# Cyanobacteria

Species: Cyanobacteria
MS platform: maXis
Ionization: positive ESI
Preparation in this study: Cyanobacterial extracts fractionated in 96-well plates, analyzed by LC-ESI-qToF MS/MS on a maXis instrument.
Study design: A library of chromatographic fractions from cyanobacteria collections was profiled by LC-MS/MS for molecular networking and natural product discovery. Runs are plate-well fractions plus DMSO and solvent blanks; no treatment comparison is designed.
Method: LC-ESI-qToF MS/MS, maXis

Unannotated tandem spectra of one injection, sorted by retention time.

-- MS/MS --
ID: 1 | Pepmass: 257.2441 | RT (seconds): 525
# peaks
(97.066, 3)
(97.099, 4)
(101.025, 4)
(101.065, 4)
(103.075, 7)
(104.081, 4)
(109.102, 4)
(111.116, 5)
(116.083, 4)
(117.086, 4)
(121.105, 4)
(128.001, 4)
(135.118, 4)
(137.099, 4)
(143.104, 4)
(145.120, 4)
(147.117, 4)
(149.133, 7)
(153.124, 4)
(163.143, 5)
(169.120, 4)
(181.163, 4)
(187.170, 4)
(199.168, 6)
(217.086, 4)
(237.222, 6)
(255.195, 4)
(257.248, 100)

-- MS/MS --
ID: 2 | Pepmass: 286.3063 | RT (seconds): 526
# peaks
(82.090, 3)
(90.982, 5)
(107.970, 3)
(112.123, 3)
(118.964, 3)
(130.122, 3)
(146.114, 3)
(147.115, 3)
(148.940, 3)
(167.037, 3)
(197.131, 3)
(209.109, 3)
(215.196, 2)
(219.123, 3)
(220.931, 2)
(222.937, 3)
(240.235, 3)
(241.894, 3)
(268.295, 2)
(269.310, 3)
(270.189, 3)
(281.807, 2)
(284.294, 82)
(286.311, 100)

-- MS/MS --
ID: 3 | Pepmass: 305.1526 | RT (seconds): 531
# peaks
(109.102, 5)
(129.993, 7)
(143.859, 5)
(163.043, 6)
(169.055, 7)
(220.871, 6)
(237.917, 6)
(238.916, 8)
(269.225, 5)
(274.129, 6)
(295.176, 5)
(303.099, 11)
(303.151, 5)
(305.157, 100)

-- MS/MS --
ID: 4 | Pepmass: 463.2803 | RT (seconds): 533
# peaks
(171.168, 67)
(186.087, 62)
(226.961, 64)
(242.281, 100)
(243.277, 62)
(244.979, 86)
(266.787, 60)
(298.103, 74)
(306.167, 78)
(327.934, 97)
(330.914, 67)
(359.289, 60)
(362.192, 66)
(371.179, 67)
(385.181, 60)
(389.718, 86)
(394.202, 62)
(408.761, 69)
(433.145, 62)
(437.089, 67)
(460.176, 76)
(461.176, 72)
(461.295, 60)
(461.356, 66)
(461.389, 85)

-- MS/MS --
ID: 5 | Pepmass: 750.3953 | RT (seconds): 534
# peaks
(216.925, 3)
(226.952, 5)
(242.055, 3)
(262.914, 2)
(298.908, 3)
(334.297, 3)
(387.192, 3)
(465.374, 3)
(521.217, 4)
(544.588, 3)
(596.351, 3)
(631.459, 3)
(642.747, 3)
(647.686, 3)
(651.424, 3)
(693.352, 6)
(694.351, 7)
(695.356, 4)
(708.844, 3)
(709.380, 100)
(709.559, 3)
(710.308, 3)
(710.379, 53)
(710.521, 3)
(711.380, 46)
(711.581, 3)
(712.384, 24)
(717.167, 3)

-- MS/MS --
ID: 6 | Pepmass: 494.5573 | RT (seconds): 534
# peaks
(241.139, 4)
(242.247, 5)
(242.281, 4)
(270.323, 5)
(288.911, 8)
(309.352, 4)
(356.912, 5)
(382.234, 4)
(437.233, 5)
(456.380, 4)
(463.769, 6)
(476.423, 4)
(481.391, 4)
(482.807, 4)
(484.308, 4)
(492.548, 8)
(494.564, 100)

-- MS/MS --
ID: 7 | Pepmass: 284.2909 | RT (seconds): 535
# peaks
(114.095, 2)
(116.107, 1)
(121.101, 1)
(128.992, 1)
(133.109, 2)
(144.142, 1)
(145.182, 1)
(154.023, 2)
(179.098, 1)
(181.938, 1)
(184.889, 1)
(198.183, 1)
(199.151, 1)
(200.144, 1)
(202.859, 1)
(215.050, 1)
(217.074, 1)
(220.877, 1)
(237.224, 1)
(265.897, 1)
(266.287, 1)
(268.300, 2)
(284.295, 100)

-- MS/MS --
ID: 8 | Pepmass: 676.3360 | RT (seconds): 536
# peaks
(192.133, 9)
(218.154, 8)
(226.953, 9)
(269.957, 7)
(286.143, 7)
(287.161, 6)
(341.151, 6)
(361.147, 6)
(364.932, 6)
(379.220, 9)
(389.836, 6)
(402.263, 7)
(406.852, 6)
(413.179, 6)
(415.204, 6)
(434.193, 12)
(435.185, 6)
(469.920, 9)
(548.268, 8)
(601.695, 8)
(617.226, 6)
(628.671, 6)
(631.734, 7)
(632.845, 6)
(661.449, 8)
(664.006, 6)
(673.378, 6)
(676.345, 100)

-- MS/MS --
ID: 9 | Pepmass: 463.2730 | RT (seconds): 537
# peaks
(172.114, 37)
(210.111, 29)
(219.091, 23)
(252.046, 22)
(291.097, 28)
(308.872, 31)
(336.302, 24)
(361.299, 24)
(373.106, 33)
(373.860, 31)
(393.206, 21)
(397.290, 31)
(444.179, 33)
(447.301, 23)
(458.133, 29)
(461.123, 35)
(461.176, 24)
(461.320, 24)
(461.406, 24)
(463.280, 100)

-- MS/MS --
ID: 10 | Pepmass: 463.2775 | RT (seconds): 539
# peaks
(325.294, 25)
(326.886, 27)
(327.938, 23)
(329.814, 31)
(383.168, 28)
(460.291, 31)
(461.214, 26)
(461.375, 35)
(461.436, 23)
(463.282, 100)

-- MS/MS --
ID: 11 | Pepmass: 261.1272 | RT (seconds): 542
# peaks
(120.086, 4)
(129.993, 4)
(148.118, 3)
(162.972, 4)
(169.928, 3)
(187.066, 3)
(189.990, 3)
(192.003, 4)
(199.135, 5)
(208.140, 4)
(218.911, 4)
(219.996, 5)
(220.155, 4)
(224.023, 3)
(231.181, 4)
(238.138, 5)
(257.181, 4)
(257.261, 3)
(258.275, 8)
(258.748, 5)
(259.081, 7)
(259.116, 6)
(259.285, 6)
(261.130, 100)

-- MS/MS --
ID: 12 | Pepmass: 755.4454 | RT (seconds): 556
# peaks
(159.963, 5)
(173.131, 6)
(227.959, 6)
(274.158, 7)
(325.179, 6)
(365.137, 5)
(425.253, 6)
(430.911, 7)
(430.965, 7)
(431.184, 8)
(433.112, 5)
(437.197, 5)
(488.874, 6)
(493.974, 7)
(505.148, 5)
(527.360, 5)
(550.754, 6)
(577.369, 9)
(655.317, 5)
(683.455, 5)
(695.349, 18)
(710.379, 51)
(711.375, 100)
(712.382, 88)
(712.461, 6)
(713.058, 6)
(713.386, 29)
(752.404, 9)

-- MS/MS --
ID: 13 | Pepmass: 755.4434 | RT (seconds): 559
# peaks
(158.965, 5)
(197.970, 4)
(224.933, 5)
(225.163, 4)
(226.951, 7)
(246.944, 3)
(288.918, 5)
(311.031, 4)
(335.073, 3)
(337.156, 4)
(369.111, 4)
(438.830, 4)
(441.251, 4)
(449.130, 4)
(481.841, 3)
(523.195, 4)
(614.425, 6)
(615.847, 4)
(695.341, 11)
(696.344, 5)
(710.384, 29)
(711.378, 100)
(712.380, 57)
(712.622, 5)
(713.380, 19)
(714.360, 5)
(752.443, 5)
(755.453, 12)

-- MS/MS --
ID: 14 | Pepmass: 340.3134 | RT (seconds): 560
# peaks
(103.038, 58)
(111.082, 63)
(129.071, 55)
(135.005, 76)
(182.989, 66)
(184.889, 70)
(232.982, 64)
(237.104, 76)
(263.194, 60)
(274.152, 54)
(295.183, 55)
(296.874, 63)
(300.289, 55)
(316.148, 52)
(321.304, 60)
(323.294, 84)
(337.854, 64)
(338.334, 100)

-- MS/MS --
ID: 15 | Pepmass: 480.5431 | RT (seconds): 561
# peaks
(158.965, 60)
(177.108, 67)
(182.155, 60)
(197.973, 66)
(199.162, 76)
(203.136, 73)
(249.154, 58)
(254.142, 72)
(261.087, 60)
(305.113, 73)
(339.140, 63)
(343.113, 60)
(347.207, 88)
(361.215, 57)
(397.080, 57)
(397.238, 79)
(411.151, 84)
(423.314, 57)
(431.878, 90)
(432.238, 61)
(437.060, 64)
(446.278, 70)
(460.411, 57)
(460.861, 61)
(474.789, 72)
(477.260, 99)
(478.221, 73)
(478.545, 100)

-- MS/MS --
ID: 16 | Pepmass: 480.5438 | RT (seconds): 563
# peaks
(158.964, 4)
(184.211, 2)
(209.091, 2)
(242.277, 2)
(256.297, 2)
(280.905, 2)
(284.325, 2)
(287.053, 2)
(288.934, 3)
(290.717, 2)
(292.821, 2)
(304.237, 2)
(316.835, 2)
(329.247, 3)
(377.246, 2)
(396.972, 2)
(403.271, 2)
(441.293, 2)
(446.282, 2)
(461.397, 2)
(463.820, 2)
(465.515, 2)
(473.229, 2)
(477.386, 2)
(478.265, 3)
(478.392, 2)
(478.539, 2)
(480.549, 100)

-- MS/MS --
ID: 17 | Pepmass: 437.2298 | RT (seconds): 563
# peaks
(149.023, 9)
(178.925, 7)
(184.878, 9)
(252.875, 7)
(253.882, 7)
(260.894, 7)
(395.241, 7)
(399.284, 8)
(406.218, 7)
(434.298, 6)
(434.372, 8)
(435.293, 7)
(437.234, 100)

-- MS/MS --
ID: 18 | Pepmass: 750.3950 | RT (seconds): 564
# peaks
(158.965, 2)
(226.949, 2)
(249.172, 1)
(320.897, 1)
(346.799, 1)
(385.234, 2)
(434.778, 1)
(653.313, 1)
(654.319, 2)
(655.315, 1)
(672.458, 1)
(685.835, 1)
(693.348, 5)
(694.354, 3)
(695.347, 3)
(696.342, 2)
(702.552, 1)
(709.380, 100)
(709.610, 1)
(710.383, 58)
(711.290, 2)
(711.378, 59)
(712.378, 25)
(713.378, 6)
(714.378, 1)
(746.840, 2)
(747.858, 3)
(750.398, 6)

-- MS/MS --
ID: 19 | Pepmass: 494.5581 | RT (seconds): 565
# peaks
(151.031, 4)
(164.937, 4)
(166.133, 4)
(184.886, 5)
(184.976, 4)
(226.949, 8)
(242.287, 4)
(270.325, 4)
(284.808, 4)
(288.922, 6)
(318.790, 4)
(348.201, 4)
(353.169, 4)
(362.932, 4)
(369.187, 4)
(378.337, 5)
(385.228, 4)
(386.792, 4)
(451.334, 5)
(451.795, 5)
(457.319, 4)
(483.791, 7)
(484.027, 6)
(491.182, 7)
(491.308, 7)
(492.548, 15)
(492.661, 5)
(494.565, 100)

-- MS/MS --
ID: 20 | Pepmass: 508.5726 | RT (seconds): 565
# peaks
(109.102, 8)
(155.067, 9)
(173.074, 7)
(226.950, 7)
(228.929, 9)
(256.306, 16)
(281.079, 7)
(281.169, 7)
(318.797, 6)
(336.327, 9)
(357.280, 8)
(378.335, 7)
(381.189, 5)
(387.270, 6)
(419.310, 8)
(421.199, 7)
(437.246, 9)
(437.359, 8)
(449.803, 6)
(460.222, 7)
(505.211, 7)
(508.578, 100)

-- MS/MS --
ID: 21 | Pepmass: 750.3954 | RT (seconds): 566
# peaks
(226.951, 2)
(390.771, 1)
(441.289, 2)
(653.322, 2)
(693.351, 2)
(694.344, 2)
(696.354, 1)
(709.379, 100)
(710.383, 44)
(711.379, 46)
(711.510, 1)
(712.382, 20)
(713.384, 6)
(714.547, 1)
(746.843, 1)
(750.401, 2)

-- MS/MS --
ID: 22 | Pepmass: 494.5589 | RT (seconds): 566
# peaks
(212.933, 5)
(220.944, 5)
(226.951, 8)
(252.875, 5)
(270.283, 4)
(270.316, 4)
(283.282, 4)
(288.919, 4)
(313.182, 4)
(338.865, 4)
(401.354, 6)
(410.166, 4)
(424.894, 5)
(451.346, 4)
(453.332, 4)
(455.308, 5)
(457.119, 4)
(463.790, 5)
(491.319, 4)
(492.302, 4)
(492.547, 8)
(492.802, 5)
(494.563, 100)

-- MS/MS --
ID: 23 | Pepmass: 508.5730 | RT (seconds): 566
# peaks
(98.064, 10)
(109.100, 7)
(155.067, 8)
(174.967, 8)
(215.091, 7)
(226.946, 6)
(237.095, 6)
(240.086, 8)
(256.299, 9)
(288.924, 8)
(304.967, 7)
(306.898, 4)
(311.294, 6)
(317.147, 8)
(327.195, 8)
(346.795, 6)
(366.355, 7)
(443.223, 8)
(448.050, 10)
(463.070, 6)
(466.546, 8)
(470.242, 6)
(479.353, 6)
(505.344, 9)
(506.446, 10)
(506.561, 9)
(508.580, 100)

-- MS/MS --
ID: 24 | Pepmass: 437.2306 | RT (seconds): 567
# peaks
(123.155, 57)
(137.062, 53)
(144.074, 57)
(156.070, 44)
(167.040, 51)
(184.892, 100)
(220.930, 51)
(226.952, 41)
(251.162, 58)
(252.884, 47)
(279.197, 51)
(281.910, 39)
(288.914, 43)
(288.938, 44)
(299.008, 48)
(301.968, 46)
(302.172, 50)
(304.991, 48)
(325.836, 48)
(371.155, 73)
(371.182, 61)
(410.888, 46)
(421.387, 41)
(422.377, 41)
(429.973, 40)
(434.322, 87)
(435.260, 66)
(435.316, 53)

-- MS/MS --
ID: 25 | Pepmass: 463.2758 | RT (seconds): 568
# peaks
(108.082, 78)
(242.916, 72)
(254.148, 84)
(297.169, 79)
(330.914, 88)
(333.748, 74)
(337.108, 90)
(338.158, 76)
(393.201, 74)
(395.218, 74)
(415.172, 64)
(417.206, 66)
(440.808, 64)
(451.262, 93)
(452.298, 100)
(460.795, 67)

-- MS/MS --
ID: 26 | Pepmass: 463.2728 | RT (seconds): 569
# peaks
(160.119, 84)
(166.088, 62)
(200.194, 62)
(240.268, 61)
(266.748, 55)
(325.086, 64)
(337.204, 100)
(346.173, 70)
(348.331, 64)
(351.873, 56)
(382.312, 55)
(394.921, 56)
(428.234, 67)
(460.419, 58)
(461.146, 64)
(461.265, 59)

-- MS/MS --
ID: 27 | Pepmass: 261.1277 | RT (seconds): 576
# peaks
(130.081, 3)
(174.136, 3)
(176.969, 3)
(203.069, 3)
(213.998, 3)
(217.095, 3)
(220.939, 3)
(229.149, 3)
(258.146, 4)
(258.277, 4)
(259.076, 5)
(259.115, 10)
(259.153, 4)
(259.241, 3)
(259.291, 3)
(261.131, 100)

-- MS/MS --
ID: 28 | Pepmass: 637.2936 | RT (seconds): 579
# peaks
(158.960, 12)
(177.122, 6)
(226.950, 35)
(256.971, 7)
(311.143, 7)
(362.926, 23)
(363.925, 9)
(430.920, 18)
(432.934, 9)
(452.214, 7)
(473.240, 8)
(486.202, 8)
(498.900, 10)
(517.208, 8)
(535.273, 10)
(545.253, 9)
(546.261, 15)
(559.277, 14)
(560.293, 7)
(564.274, 11)
(573.188, 7)
(573.250, 16)
(606.386, 7)
(619.292, 14)
(620.292, 10)
(634.452, 6)
(635.369, 7)
(637.301, 100)

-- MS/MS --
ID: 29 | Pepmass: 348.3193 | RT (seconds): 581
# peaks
(172.047, 3)
(206.123, 3)
(326.131, 3)
(327.906, 3)
(331.298, 3)
(348.324, 100)

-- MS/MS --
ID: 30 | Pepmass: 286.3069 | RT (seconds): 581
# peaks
(118.873, 11)
(142.997, 8)
(199.064, 10)
(207.173, 11)
(268.299, 8)
(271.194, 8)
(284.299, 27)
(284.334, 18)
(286.308, 100)

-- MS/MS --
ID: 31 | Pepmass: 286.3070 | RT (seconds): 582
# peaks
(146.117, 3)
(150.011, 4)
(177.856, 4)
(206.967, 4)
(211.241, 4)
(216.052, 4)
(220.927, 3)
(227.204, 3)
(243.137, 4)
(243.236, 4)
(248.764, 3)
(268.304, 3)
(283.778, 3)
(284.291, 7)
(284.331, 4)
(286.311, 100)

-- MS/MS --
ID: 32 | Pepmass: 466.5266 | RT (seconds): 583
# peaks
(129.995, 49)
(184.889, 31)
(198.951, 34)
(225.984, 37)
(242.283, 45)
(265.959, 88)
(267.239, 30)
(269.303, 28)
(283.177, 30)
(291.233, 32)
(324.178, 32)
(329.238, 50)
(329.905, 28)
(362.972, 32)
(375.215, 26)
(382.257, 31)
(384.302, 26)
(394.344, 26)
(400.800, 27)
(402.811, 34)
(403.167, 27)
(415.346, 26)
(422.839, 30)
(425.918, 41)
(463.289, 91)
(463.777, 100)
(464.290, 73)
(464.785, 30)

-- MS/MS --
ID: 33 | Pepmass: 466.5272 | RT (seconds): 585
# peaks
(110.004, 40)
(139.073, 40)
(158.960, 38)
(181.088, 57)
(199.097, 45)
(210.120, 41)
(214.257, 39)
(227.207, 48)
(242.278, 42)
(265.963, 54)
(271.191, 35)
(312.091, 38)
(340.174, 39)
(345.170, 52)
(359.202, 38)
(382.212, 80)
(397.221, 72)
(400.892, 39)
(402.216, 48)
(414.799, 38)
(424.164, 36)
(425.109, 43)
(425.306, 38)
(430.775, 41)
(431.275, 36)
(463.303, 100)
(463.779, 82)
(464.279, 64)

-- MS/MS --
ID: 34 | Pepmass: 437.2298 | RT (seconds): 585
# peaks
(166.020, 75)
(184.884, 83)
(214.123, 58)
(247.204, 60)
(252.883, 89)
(301.176, 94)
(320.870, 100)
(350.310, 65)
(373.267, 60)
(422.401, 55)
(434.285, 57)
(435.222, 66)
(435.299, 71)

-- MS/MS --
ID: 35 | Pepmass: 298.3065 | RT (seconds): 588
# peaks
(156.991, 4)
(184.892, 5)
(228.920, 4)
(234.924, 4)
(237.230, 5)
(249.908, 5)
(258.281, 5)
(279.836, 4)
(296.692, 4)
(298.310, 100)

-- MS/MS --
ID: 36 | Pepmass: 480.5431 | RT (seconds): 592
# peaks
(117.091, 75)
(121.074, 69)
(139.143, 74)
(158.967, 92)
(184.889, 72)
(223.000, 69)
(232.135, 84)
(233.149, 64)
(242.290, 95)
(257.293, 64)
(263.130, 75)
(270.315, 90)
(285.326, 67)
(303.152, 66)
(342.034, 74)
(347.136, 64)
(350.359, 87)
(367.285, 67)
(395.159, 79)
(401.287, 67)
(423.797, 67)
(429.083, 69)
(441.336, 62)
(442.341, 67)
(474.811, 79)
(477.489, 69)
(478.324, 100)
(478.796, 64)

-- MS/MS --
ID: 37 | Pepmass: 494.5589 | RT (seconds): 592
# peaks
(110.063, 5)
(121.100, 5)
(131.089, 4)
(209.039, 5)
(213.035, 5)
(220.936, 6)
(226.950, 5)
(242.250, 4)
(242.281, 10)
(268.265, 4)
(271.286, 5)
(279.293, 4)
(294.942, 5)
(310.845, 5)
(343.154, 5)
(424.892, 9)
(453.798, 5)
(455.317, 6)
(463.272, 4)
(463.778, 5)
(474.390, 6)
(475.399, 5)
(489.816, 5)
(490.587, 5)
(492.406, 10)
(492.467, 6)
(492.554, 26)
(494.565, 100)

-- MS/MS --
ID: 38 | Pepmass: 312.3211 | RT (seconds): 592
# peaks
(107.011, 65)
(123.082, 70)
(185.103, 75)
(226.955, 68)
(255.165, 88)
(272.911, 100)
(280.209, 62)
(310.136, 72)
(310.192, 68)

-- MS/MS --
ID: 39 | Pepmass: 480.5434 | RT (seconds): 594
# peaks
(191.028, 46)
(239.095, 43)
(270.313, 82)
(278.948, 50)
(288.931, 44)
(293.124, 56)
(295.894, 45)
(314.289, 44)
(316.063, 51)
(335.043, 50)
(350.299, 48)
(356.168, 57)
(409.743, 51)
(411.235, 51)
(411.336, 51)
(413.272, 60)
(436.324, 66)
(441.302, 87)
(444.313, 46)
(445.896, 59)
(447.482, 43)
(447.777, 52)
(472.186, 47)
(477.160, 41)
(477.282, 70)
(477.312, 43)
(477.408, 44)
(478.543, 100)

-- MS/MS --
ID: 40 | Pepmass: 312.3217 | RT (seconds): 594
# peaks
(156.105, 6)
(279.127, 9)
(312.326, 100)

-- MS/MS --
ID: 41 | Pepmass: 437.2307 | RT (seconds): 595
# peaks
(103.955, 42)
(158.960, 33)
(173.082, 34)
(183.862, 33)
(184.888, 69)
(195.132, 51)
(237.218, 32)
(245.872, 35)
(252.882, 44)
(279.157, 35)
(291.053, 35)
(320.867, 100)
(351.104, 48)
(357.194, 32)
(367.178, 39)
(368.152, 55)
(371.157, 34)
(372.261, 44)
(394.961, 35)
(406.206, 34)
(419.380, 43)
(421.833, 32)
(434.216, 35)
(434.295, 31)
(435.238, 62)
(435.340, 35)

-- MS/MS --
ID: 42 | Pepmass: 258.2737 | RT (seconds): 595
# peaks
(190.094, 35)
(207.187, 39)
(215.893, 28)
(239.147, 28)
(256.059, 28)
(256.260, 42)
(256.301, 28)
(258.274, 100)

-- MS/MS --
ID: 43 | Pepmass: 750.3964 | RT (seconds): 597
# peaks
(693.347, 2)
(694.351, 1)
(695.347, 2)
(696.341, 1)
(709.381, 100)
(710.384, 42)
(711.379, 60)
(712.382, 18)
(713.382, 4)
(750.406, 4)

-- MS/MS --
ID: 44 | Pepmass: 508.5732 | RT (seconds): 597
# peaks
(133.081, 5)
(232.093, 4)
(256.293, 5)
(262.865, 4)
(270.320, 4)
(290.937, 5)
(298.296, 4)
(304.894, 4)
(304.984, 4)
(306.895, 4)
(327.210, 4)
(371.172, 4)
(407.302, 4)
(437.219, 4)
(437.255, 4)
(440.215, 5)
(449.834, 5)
(492.502, 6)
(492.546, 4)
(505.304, 7)
(505.341, 4)
(505.573, 4)
(506.559, 6)
(508.580, 100)

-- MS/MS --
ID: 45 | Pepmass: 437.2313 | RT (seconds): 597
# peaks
(97.066, 9)
(111.118, 8)
(149.020, 9)
(162.135, 9)
(168.101, 9)
(184.890, 11)
(215.088, 11)
(253.879, 8)
(289.930, 8)
(293.169, 8)
(301.172, 5)
(302.179, 18)
(310.080, 7)
(313.038, 9)
(320.872, 9)
(352.130, 7)
(354.214, 9)
(406.727, 11)
(422.442, 7)
(435.176, 8)
(437.234, 100)

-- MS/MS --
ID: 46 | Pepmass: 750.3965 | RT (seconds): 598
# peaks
(693.351, 3)
(694.344, 1)
(695.351, 3)
(696.356, 1)
(709.381, 100)
(710.383, 46)
(711.379, 64)
(712.380, 20)
(713.390, 4)

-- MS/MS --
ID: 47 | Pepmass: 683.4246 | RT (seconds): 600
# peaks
(291.222, 11)
(297.282, 8)
(301.166, 8)
(311.181, 8)
(344.800, 8)
(383.137, 8)
(385.235, 8)
(391.195, 8)
(407.096, 9)
(419.247, 12)
(436.860, 9)
(476.169, 8)
(481.888, 9)
(519.314, 8)
(534.854, 12)
(570.869, 12)
(613.330, 6)
(641.845, 6)
(657.462, 8)
(661.766, 8)
(679.411, 8)
(679.461, 6)
(680.747, 8)
(681.362, 10)
(681.448, 8)
(683.429, 100)

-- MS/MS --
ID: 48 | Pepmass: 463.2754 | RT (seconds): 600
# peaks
(158.967, 91)
(214.260, 72)
(226.949, 76)
(259.247, 64)
(327.941, 100)
(354.982, 78)
(392.674, 69)
(393.190, 59)
(424.268, 81)
(427.270, 97)
(440.992, 67)
(443.428, 65)
(460.795, 97)
(461.090, 86)
(461.196, 59)
(461.223, 90)
(461.290, 62)

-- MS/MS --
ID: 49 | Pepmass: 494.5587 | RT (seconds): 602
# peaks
(184.219, 1)
(188.091, 1)
(210.117, 1)
(226.951, 2)
(242.278, 1)
(243.286, 1)
(256.304, 1)
(268.301, 1)
(270.323, 1)
(282.305, 1)
(294.954, 1)
(322.354, 1)
(357.213, 1)
(362.177, 1)
(362.928, 2)
(401.267, 1)
(406.443, 1)
(422.381, 1)
(453.786, 1)
(455.309, 1)
(461.222, 1)
(461.479, 1)
(472.801, 1)
(476.330, 1)
(492.291, 2)
(492.545, 6)
(492.784, 1)
(494.566, 100)

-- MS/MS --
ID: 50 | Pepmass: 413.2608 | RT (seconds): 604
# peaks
(109.104, 13)
(162.107, 6)
(172.012, 7)
(224.133, 8)
(301.142, 11)
(325.308, 8)
(371.152, 13)
(396.342, 8)
(397.036, 7)
(397.274, 7)
(397.301, 8)
(410.471, 21)
(411.243, 8)
(411.472, 5)
(413.266, 100)

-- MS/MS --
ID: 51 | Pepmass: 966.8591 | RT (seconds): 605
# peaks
(158.968, 3)
(226.953, 7)
(239.245, 3)
(284.103, 3)
(336.933, 2)
(352.896, 3)
(362.931, 3)
(391.787, 3)
(417.268, 3)
(422.830, 3)
(462.509, 3)
(466.202, 3)
(473.326, 4)
(474.326, 3)
(475.322, 3)
(492.557, 7)
(494.563, 100)
(495.299, 40)
(495.568, 29)
(496.305, 8)
(496.396, 3)
(496.575, 11)
(497.314, 3)
(498.524, 6)
(542.884, 3)
(566.886, 3)
(583.857, 3)
(966.871, 8)
